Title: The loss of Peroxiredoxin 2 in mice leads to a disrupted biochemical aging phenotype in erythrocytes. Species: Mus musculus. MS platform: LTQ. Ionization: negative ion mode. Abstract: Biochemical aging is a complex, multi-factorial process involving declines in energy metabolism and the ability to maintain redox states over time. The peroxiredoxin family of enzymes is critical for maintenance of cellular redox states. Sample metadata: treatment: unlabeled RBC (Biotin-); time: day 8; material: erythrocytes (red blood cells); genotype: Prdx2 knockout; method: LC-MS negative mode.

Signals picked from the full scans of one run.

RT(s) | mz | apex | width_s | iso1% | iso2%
39 | 195.9 | 7.1e4 | 2 | - | -
39 | 193.8 | 5.2e4 | 2 | - | -
39 | 461.7 | 4.8e4 | 3 | - | -
39 | 462.6 | 4.5e4 | 2 | - | -
39 | 181.9 | 4.5e4 | 2 | - | -
39 | 197.9 | 4.4e4 | 2 | - | -
39 | 515.4 | 4.2e4 | 3 | 38 | -
39 | 460.5 | 3.9e4 | 2 | - | -
39 | 141.0 | 3.1e4 | 2 | - | -
39 | 514.7 | 2.6e4 | 2 | - | -
39 | 329.0 | 2.5e4 | 2 | - | -
39 | 328.0 | 2.1e4 | 5 | - | -
39 | 519.5 | 2.0e4 | 3 | - | -
39 | 184.0 | 1.8e4 | 2 | - | -
40 | 512.8 | 3.3e4 | 2 | - | -
40 | 329.9 | 2.7e4 | 4 | - | -
40 | 197.0 | 1.9e4 | 7 | - | -
40 | 140.2 | 1.8e4 | 2 | - | -
40 | 99.2 | 2.1e5 | 3 | 4 | -
40 | 396.4 | 8.4e4 | 2 | - | -
40 | 215.0 | 7.6e4 | 2 | - | -
40 | 200.9 | 4.4e4 | 2 | - | -
40 | 109.1 | 3.8e4 | 3 | - | -
40 | 177.1 | 2.4e4 | 2 | - | -
40 | 226.8 | 2.1e4 | 1 | - | -
40 | 204.0 | 2.1e4 | 1 | - | -
41 | 119.1 | 1.8e5 | 2 | - | -
41 | 202.9 | 6.5e4 | 2 | - | -
41 | 121.1 | 6.0e4 | 2 | - | -
41 | 582.5 | 4.0e4 | 2 | - | -
41 | 624.3 | 3.8e4 | 2 | - | -
41 | 612.2 | 3.4e4 | 2 | - | -
41 | 592.7 | 2.8e4 | 5 | - | -
41 | 234.8 | 2.8e4 | 2 | - | -
41 | 595.6 | 2.7e4 | 5 | - | -
41 | 686.0 | 2.6e4 | 3 | - | -
41 | 205.0 | 2.6e4 | 1 | - | -
41 | 284.7 | 2.6e4 | 2 | - | -
41 | 625.8 | 2.5e4 | 2 | - | -
41 | 225.0 | 2.5e4 | 2 | - | -
41 | 530.5 | 2.2e4 | 2 | - | -
41 | 484.6 | 2.2e4 | 4 | - | -
41 | 704.3 | 2.2e4 | 4 | - | -
41 | 352.7 | 2.1e4 | 5 | - | -
41 | 508.6 | 2.1e4 | 5 | - | -
41 | 252.8 | 2.0e4 | 3 | - | -
41 | 487.9 | 2.0e4 | 5 | - | -
41 | 424.5 | 2.0e4 | 2 | - | -
41 | 693.2 | 1.9e4 | 4 | - | -
41 | 244.8 | 1.9e5 | 5 | - | -
41 | 305.1 | 1.6e5 | 2 | - | -
41 | 125.1 | 1.5e5 | 2 | 8 | -
41 | 366.5 | 7.6e4 | 5 | - | -
41 | 305.9 | 7.1e4 | 3 | - | -
41 | 127.1 | 5.7e4 | 2 | - | -
41 | 250.8 | 5.4e4 | 5 | - | -
41 | 466.4 | 4.9e4 | 2 | - | -
41 | 434.7 | 4.4e4 | 4 | 39 | -
41 | 672.2 | 4.2e4 | 1 | - | -
41 | 602.2 | 4.0e4 | 2 | - | -
41 | 524.4 | 4.0e4 | 1 | 28 | -
41 | 596.7 | 3.9e4 | 2 | 41 | -
41 | 634.2 | 3.9e4 | 2 | - | -
41 | 456.9 | 3.8e4 | 6 | 45 | -
41 | 388.6 | 3.8e4 | 2 | - | -
41 | 639.8 | 3.6e4 | 2 | - | -
41 | 655.3 | 3.6e4 | 2 | - | -
41 | 654.4 | 3.6e4 | 2 | - | -
41 | 432.8 | 3.5e4 | 4 | - | -
41 | 694.0 | 3.5e4 | 4 | - | -
41 | 546.4 | 3.3e4 | 2 | 42 | -
41 | 656.3 | 3.3e4 | 3 | - | -
41 | 445.6 | 3.2e4 | 2 | 47 | -
41 | 534.5 | 3.1e4 | 4 | - | -
41 | 516.8 | 3.0e4 | 4 | - | -
41 | 480.7 | 2.9e4 | 2 | - | -
41 | 709.8 | 2.9e4 | 4 | - | -
41 | 661.5 | 2.9e4 | 4 | - | -
41 | 603.4 | 2.9e4 | 2 | - | -
41 | 577.7 | 2.8e4 | 3 | - | -
41 | 312.6 | 2.8e4 | 5 | - | -
41 | 240.9 | 2.8e4 | 2 | - | -
41 | 492.7 | 2.7e4 | 5 | - | -
41 | 344.0 | 2.7e4 | 3 | - | -
41 | 433.8 | 2.7e4 | 3 | - | -
41 | 708.7 | 2.7e4 | 3 | - | -
41 | 474.7 | 2.7e4 | 2 | - | -
41 | 594.6 | 2.7e4 | 5 | - | -
41 | 630.6 | 2.6e4 | 5 | - | -
41 | 458.7 | 2.6e4 | 3 | - | -
41 | 629.5 | 2.6e4 | 5 | - | -
41 | 607.3 | 2.5e4 | 4 | - | -
41 | 642.4 | 2.5e4 | 3 | - | -
41 | 382.7 | 2.5e4 | 5 | - | -
41 | 622.1 | 2.5e4 | 3 | - | -
41 | 572.6 | 2.5e4 | 4 | - | -
41 | 483.8 | 2.5e4 | 2 | - | -
41 | 576.6 | 2.5e4 | 3 | - | -
41 | 479.7 | 2.5e4 | 2 | - | -
41 | 514.5 | 2.5e4 | 3 | - | -
41 | 731.1 | 2.5e4 | 3 | - | -
41 | 646.4 | 2.4e4 | 2 | - | -
41 | 553.6 | 2.4e4 | 5 | - | -
41 | 542.8 | 2.4e4 | 4 | 46 | -
41 | 696.3 | 2.3e4 | 4 | - | -
41 | 368.8 | 2.3e4 | 5 | - | -
41 | 569.7 | 2.3e4 | 4 | - | -
41 | 440.6 | 2.3e4 | 1 | - | -
41 | 384.6 | 2.3e4 | 3 | - | -
41 | 411.9 | 2.2e4 | 3 | - | -
41 | 536.4 | 2.2e4 | 5 | - | -
41 | 589.2 | 2.2e4 | 3 | - | -
41 | 404.7 | 2.2e4 | 3 | - | -
41 | 520.5 | 2.2e4 | 2 | - | -
41 | 605.8 | 2.2e4 | 5 | - | -
41 | 470.6 | 2.2e4 | 2 | - | -
41 | 604.7 | 2.2e4 | 5 | - | -
41 | 664.5 | 2.2e4 | 3 | - | -
41 | 502.2 | 2.2e4 | 5 | - | -
41 | 586.4 | 2.1e4 | 2 | - | -
41 | 677.5 | 2.1e4 | 5 | - | -
41 | 584.0 | 2.1e4 | 2 | - | -
41 | 356.7 | 2.1e4 | 4 | - | -
41 | 682.2 | 2.1e4 | 2 | - | -
41 | 599.3 | 2.0e4 | 5 | - | -
41 | 760.3 | 2.0e4 | 4 | - | -
41 | 687.4 | 2.0e4 | 5 | - | -
41 | 430.6 | 2.0e4 | 3 | - | -
41 | 562.4 | 2.0e4 | 1 | - | -
41 | 590.8 | 2.0e4 | 5 | - | -
41 | 360.8 | 2.0e4 | 2 | - | -
41 | 627.5 | 2.0e4 | 3 | - | -
41 | 658.7 | 2.0e4 | 3 | - | -
41 | 416.7 | 1.9e4 | 3 | - | -
41 | 324.9 | 1.9e4 | 4 | - | -
41 | 414.6 | 1.8e4 | 4 | - | -
41 | 571.8 | 1.8e4 | 2 | - | -
41 | 444.0 | 1.8e4 | 6 | - | -
41 | 288.9 | 1.7e4 | 4 | - | -
41 | 727.5 | 1.7e4 | 2 | - | -
41 | 400.7 | 1.7e4 | 3 | - | -
41 | 145.0 | 4.9e5 | 5 | - | -
41 | 161.0 | 2.5e5 | 5 | - | -
41 | 135.0 | 2.5e5 | 2 | 6 | 15
41 | 228.8 | 1.7e5 | 5 | 17 | -
41 | 328.6 | 9.4e4 | 2 | - | -
41 | 129.1 | 8.8e4 | 5 | - | -
41 | 350.6 | 8.4e4 | 3 | - | -
41 | 173.0 | 7.5e4 | 2 | - | -
41 | 266.8 | 6.6e4 | 2 | - | -
41 | 344.6 | 5.9e4 | 5 | - | -
41 | 260.8 | 5.8e4 | 5 | - | -
41 | 366.7 | 5.5e4 | 4 | - | -
41 | 450.6 | 5.2e4 | 2 | - | -
41 | 518.6 | 4.7e4 | 3 | - | -
41 | 434.2 | 4.7e4 | 4 | - | -
41 | 256.9 | 4.1e4 | 2 | - | -
41 | 550.4 | 3.8e4 | 2 | - | -
41 | 456.5 | 3.8e4 | 3 | - | -
41 | 428.6 | 3.7e4 | 3 | - | -
41 | 719.8 | 3.6e4 | 2 | - | -
41 | 189.1 | 3.6e4 | 2 | - | -
41 | 548.4 | 3.5e4 | 2 | 56 | -
41 | 124.2 | 3.5e4 | 4 | - | -
41 | 475.7 | 3.5e4 | 4 | 44 | -
41 | 334.6 | 3.4e4 | 5 | - | -
41 | 472.6 | 3.4e4 | 3 | - | -
41 | 671.3 | 3.3e4 | 3 | - | -
41 | 639.3 | 3.1e4 | 5 | 62 | -
41 | 426.4 | 3.1e4 | 3 | - | -
41 | 648.6 | 3.1e4 | 3 | - | -
41 | 615.8 | 3.0e4 | 2 | - | -
41 | 650.2 | 3.0e4 | 4 | - | -
41 | 637.7 | 3.0e4 | 4 | - | -
41 | 570.7 | 3.0e4 | 4 | - | -
41 | 451.7 | 2.9e4 | 2 | - | -
41 | 652.5 | 2.9e4 | 2 | - | -
41 | 702.2 | 2.9e4 | 3 | 64 | -
41 | 556.7 | 2.8e4 | 4 | - | -
41 | 448.8 | 2.8e4 | 3 | - | -
41 | 591.7 | 2.8e4 | 3 | - | -
41 | 755.7 | 2.8e4 | 4 | 65 | -
41 | 551.6 | 2.7e4 | 3 | - | -
41 | 427.7 | 2.7e4 | 3 | - | -
41 | 628.5 | 2.7e4 | 4 | - | -
41 | 510.8 | 2.7e4 | 5 | - | -
41 | 507.4 | 2.6e4 | 2 | - | -
41 | 567.7 | 2.6e4 | 3 | - | -
41 | 622.6 | 2.6e4 | 2 | - | -
41 | 581.3 | 2.6e4 | 5 | - | -
41 | 651.2 | 2.6e4 | 4 | - | -
41 | 163.0 | 2.6e4 | 6 | - | -
41 | 490.7 | 2.6e4 | 2 | - | -
41 | 468.6 | 2.6e4 | 3 | - | -
41 | 517.8 | 2.5e4 | 2 | - | -
41 | 729.6 | 2.5e4 | 4 | 69 | -
41 | 513.6 | 2.5e4 | 5 | - | -
41 | 459.8 | 2.4e4 | 4 | - | -
41 | 538.7 | 2.4e4 | 4 | - | -
41 | 509.8 | 2.4e4 | 3 | - | -
41 | 641.4 | 2.3e4 | 2 | - | -
41 | 892.1 | 2.3e4 | 4 | - | -
41 | 535.6 | 2.3e4 | 2 | - | -
41 | 501.0 | 2.3e4 | 4 | - | -
41 | 660.6 | 2.2e4 | 2 | - | -
41 | 564.5 | 2.2e4 | 3 | - | -
41 | 686.8 | 2.2e4 | 3 | - | -
41 | 565.5 | 2.2e4 | 3 | - | -
41 | 366.0 | 2.2e4 | 5 | - | -
41 | 503.1 | 2.2e4 | 2 | - | -
41 | 471.9 | 2.2e4 | 5 | - | -
41 | 692.3 | 2.2e4 | 4 | - | -
41 | 272.8 | 2.1e4 | 4 | - | -
41 | 122.2 | 2.1e4 | 9 | - | -
41 | 246.9 | 2.0e4 | 5 | - | -
41 | 769.7 | 2.0e4 | 4 | - | -
41 | 712.8 | 2.0e4 | 4 | - | -
41 | 658.1 | 1.9e4 | 5 | - | -
41 | 528.9 | 1.9e4 | 4 | - | -
41 | 684.7 | 1.9e4 | 5 | - | -
41 | 679.4 | 1.9e4 | 2 | - | -
41 | 647.4 | 1.8e4 | 5 | - | -
41 | 858.0 | 1.8e4 | 3 | - | -
41 | 499.9 | 1.7e4 | 3 | - | -
41 | 346.1 | 1.7e4 | 2 | - | -
42 | 212.9 | 9.1e4 | 3 | - | -
42 | 179.0 | 8.0e4 | 2 | - | -
42 | 652.0 | 3.2e4 | 2 | - | -
42 | 533.5 | 2.9e4 | 2 | - | -
42 | 737.6 | 2.7e4 | 3 | - | -
42 | 745.6 | 2.5e4 | 2 | - | -
42 | 781.0 | 2.5e4 | 3 | - | -
42 | 477.8 | 2.4e4 | 5 | - | -
42 | 574.6 | 2.3e4 | 5 | - | -
42 | 618.6 | 2.3e4 | 3 | - | -
42 | 495.6 | 2.3e4 | 4 | - | -
42 | 368.5 | 2.3e4 | 5 | - | -
42 | 734.4 | 2.2e4 | 3 | - | -
42 | 575.7 | 2.2e4 | 2 | - | -
42 | 471.5 | 2.2e4 | 4 | - | -
42 | 552.5 | 2.1e4 | 4 | - | -
42 | 598.4 | 2.1e4 | 5 | - | -
42 | 743.5 | 2.1e4 | 4 | - | -
42 | 105.2 | 2.1e4 | 279 | - | -
42 | 761.1 | 2.1e4 | 2 | - | -
42 | 382.3 | 2.1e4 | 2 | - | -
42 | 666.9 | 2.0e4 | 5 | - | -
42 | 503.9 | 1.9e4 | 4 | - | -
42 | 558.1 | 1.9e4 | 2 | - | -
42 | 539.7 | 1.8e4 | 4 | - | -
42 | 767.6 | 1.8e4 | 3 | - | -
42 | 714.5 | 1.8e4 | 5 | - | -
42 | 689.7 | 1.8e4 | 4 | - | -
42 | 851.8 | 1.7e4 | 5 | - | -
42 | 676.5 | 1.7e4 | 5 | - | -
42 | 150.9 | 4.4e5 | 2 | 5 | -
42 | 252.0 | 4.1e4 | 3 | - | -
42 | 578.8 | 3.7e4 | 4 | 44 | -
42 | 224.1 | 3.3e4 | 4 | - | -
42 | 662.5 | 3.0e4 | 4 | - | -
42 | 653.4 | 3.0e4 | 4 | - | -
42 | 456.0 | 2.9e4 | 5 | - | -
42 | 616.8 | 2.8e4 | 2 | - | -
42 | 717.2 | 2.7e4 | 3 | 71 | -
42 | 695.0 | 2.6e4 | 3 | - | -
42 | 720.3 | 2.5e4 | 2 | 74 | -
42 | 555.8 | 2.4e4 | 5 | - | -
42 | 375.8 | 2.3e4 | 3 | - | -
42 | 589.7 | 2.3e4 | 5 | - | -
42 | 637.3 | 2.1e4 | 3 | - | -
42 | 532.4 | 2.0e4 | 4 | - | -
42 | 710.9 | 2.0e4 | 2 | - | -
42 | 385.8 | 2.0e4 | 5 | - | -
42 | 638.4 | 1.9e4 | 4 | - | -
42 | 598.7 | 1.8e4 | 4 | - | -
42 | 540.5 | 1.8e4 | 2 | - | -
42 | 167.1 | 1.7e4 | 6 | - | -
42 | 803.8 | 1.7e4 | 3 | - | -
42 | 784.1 | 1.7e4 | 5 | - | -
43 | 186.1 | 1.1e6 | 3 | 8 | 3
43 | 232.1 | 3.3e5 | 3 | 13 | 5
43 | 185.2 | 2.4e5 | 3 | - | -
43 | 270.0 | 1.7e5 | 3 | 13 | -
43 | 373.0 | 9.4e4 | 3 | - | -
43 | 276.1 | 9.3e4 | 2 | 17 | -
43 | 222.1 | 6.7e4 | 3 | 21 | -
43 | 231.1 | 5.9e4 | 3 | - | -
43 | 219.0 | 4.9e4 | 5 | - | -
43 | 353.8 | 4.8e4 | 3 | - | -
43 | 291.8 | 4.8e4 | 3 | - | -
43 | 372.1 | 4.1e4 | 3 | - | -
43 | 469.7 | 3.9e4 | 4 | - | -
43 | 254.0 | 3.4e4 | 3 | - | -
43 | 753.5 | 2.8e4 | 2 | - | -
43 | 285.0 | 2.8e4 | 2 | - | -
43 | 825.8 | 2.7e4 | 2 | - | -
43 | 562.8 | 2.7e4 | 1 | - | -
43 | 739.2 | 2.6e4 | 3 | - | -
43 | 620.2 | 2.5e4 | 3 | - | -
43 | 668.5 | 2.4e4 | 3 | - | -
43 | 298.0 | 2.4e4 | 2 | - | -
43 | 678.7 | 2.4e4 | 5 | - | -
43 | 593.7 | 2.4e4 | 4 | - | -
43 | 701.6 | 2.4e4 | 4 | - | -
43 | 827.7 | 2.3e4 | 4 | - | -
43 | 735.0 | 2.2e4 | 3 | - | -
43 | 754.8 | 2.2e4 | 5 | - | -
43 | 313.9 | 2.2e4 | 3 | - | -
43 | 732.5 | 2.2e4 | 4 | - | -
43 | 559.3 | 2.2e4 | 5 | - | -
43 | 780.1 | 2.2e4 | 3 | - | -
43 | 537.6 | 2.1e4 | 4 | - | -
43 | 452.7 | 2.1e4 | 4 | - | -
43 | 748.7 | 2.0e4 | 2 | - | -
43 | 614.7 | 2.0e4 | 4 | - | -
43 | 888.5 | 2.0e4 | 2 | - | -
43 | 573.4 | 1.9e4 | 2 | - | -
43 | 413.9 | 1.9e4 | 5 | - | -
43 | 816.2 | 1.9e4 | 4 | - | -
43 | 750.8 | 1.9e4 | 5 | - | -
43 | 681.8 | 1.9e4 | 3 | - | -
43 | 708.1 | 1.8e4 | 3 | - | -
43 | 351.7 | 1.7e4 | 4 | - | -
43 | 285.9 | 9.3e4 | 3 | 20 | -
43 | 411.0 | 4.4e4 | 3 | - | -
43 | 184.2 | 3.4e4 | 4 | - | -
43 | 491.6 | 3.3e4 | 5 | - | -
43 | 268.0 | 3.1e4 | 4 | - | -
43 | 809.8 | 3.0e4 | 3 | - | -
43 | 437.7 | 2.2e4 | 3 | - | -
43 | 691.0 | 2.2e4 | 3 | - | -
43 | 699.5 | 2.0e4 | 5 | - | -
43 | 597.0 | 2.0e4 | 2 | - | -
43 | 643.3 | 1.8e4 | 4 | - | -
43 | 269.2 | 5.9e4 | 3 | - | -
43 | 308.0 | 4.9e4 | 5 | - | -
43 | 369.8 | 4.2e4 | 4 | - | -
43 | 453.7 | 4.0e4 | 4 | - | -
43 | 575.4 | 2.8e4 | 2 | - | -
43 | 260.2 | 2.7e4 | 3 | - | -
43 | 391.7 | 2.6e4 | 3 | - | -
43 | 585.0 | 2.5e4 | 4 | - | -
43 | 566.7 | 2.3e4 | 2 | - | -
43 | 823.5 | 2.2e4 | 3 | 64 | -
43 | 762.5 | 2.2e4 | 5 | - | -
43 | 607.8 | 2.2e4 | 3 | - | -
43 | 450.6 | 2.1e4 | 3 | - | -
43 | 407.7 | 2.0e4 | 3 | - | -
43 | 661.9 | 1.9e4 | 2 | - | -
43 | 370.8 | 1.7e4 | 5 | - | -
44 | 128.2 | 3.1e4 | 2 | - | -
44 | 554.9 | 2.2e4 | 2 | - | -
46 | 328.1 | 7.2e4 | 3 | 21 | 10
46 | 344.1 | 5.6e4 | 2 | - | -
46 | 427.6 | 1.9e4 | 2 | - | -
46 | 154.1 | 1.9e4 | 3 | - | -
46 | 306.1 | 4.4e5 | 3 | 13 | -
46 | 173.1 | 6.7e4 | 4 | - | -
46 | 130.2 | 2.1e4 | 3 | - | -
46 | 355.1 | 3.3e4 | 3 | 30 | -
47 | 346.1 | 2.0e5 | 3 | 13 | 3
47 | 149.0 | 4.7e4 | 2 | - | -
47 | 207.9 | 2.8e4 | 3 | 21 | 23
49 | 228.0 | 9.1e4 | 3 | - | -
49 | 273.8 | 1.8e4 | 3 | - | -
50 | 113.1 | 2.7e4 | 2 | - | -
57 | 263.8 | 5.9e4 | 2 | 11 | 3
67 | 151.1 | 3.7e5 | 3 | 7 | 5
67 | 196.9 | 3.2e4 | 3 | 10 | -
72 | 455.0 | 3.7e4 | 2 | 23 | 13
72 | 107.0 | 1.7e5 | 133 | - | -
73 | 135.1 | 4.4e4 | 2 | - | -
77 | 168.0 | 7.6e4 | 3 | 11 | -
79 | 661.8 | 4.6e5 | 2 | 24 | -
82 | 243.0 | 2.0e4 | 2 | 10 | -
84 | 218.1 | 8.7e4 | 2 | 10 | 2
85 | 133.2 | 8.2e5 | 2 | 8 | -
85 | 178.9 | 5.5e4 | 2 | 12 | -
85 | 194.8 | 2.5e4 | 2 | 16 | -
91 | 138.1 | 6.4e4 | 2 | 11 | -
103 | 121.1 | 8.7e4 | 5 | - | -
103 | 122.3 | 2.0e4 | 11 | - | -
107 | 435.1 | 6.2e4 | 2 | 23 | 9
113 | 240.1 | 3.2e4 | 2 | 18 | 4
113 | 435.0 | 3.1e4 | 2 | 32 | 9
114 | 172.1 | 5.4e5 | 2 | 11 | 1
114 | 171.3 | 6.3e4 | 2 | - | -
114 | 218.0 | 2.8e4 | 2 | 19 | -
129 | 208.2 | 1.7e6 | 2 | 13 | 2
129 | 417.1 | 2.3e5 | 2 | 34 | 9
129 | 253.9 | 1.6e5 | 2 | 24 | -
129 | 416.4 | 9.6e4 | 1 | - | -
129 | 625.7 | 6.4e4 | 2 | 34 | 8
129 | 207.4 | 2.0e5 | 2 | - | -
129 | 253.3 | 4.4e4 | 2 | - | -
132 | 359.1 | 2.8e4 | 2 | 21 | 3
155 | 122.5 | 1.8e4 | 2 | - | -
159 | 106.4 | 2.6e4 | 3 | - | -
159 | 122.9 | 8.3e4 | 19 | - | -
172 | 213.0 | 6.2e4 | 2 | - | -
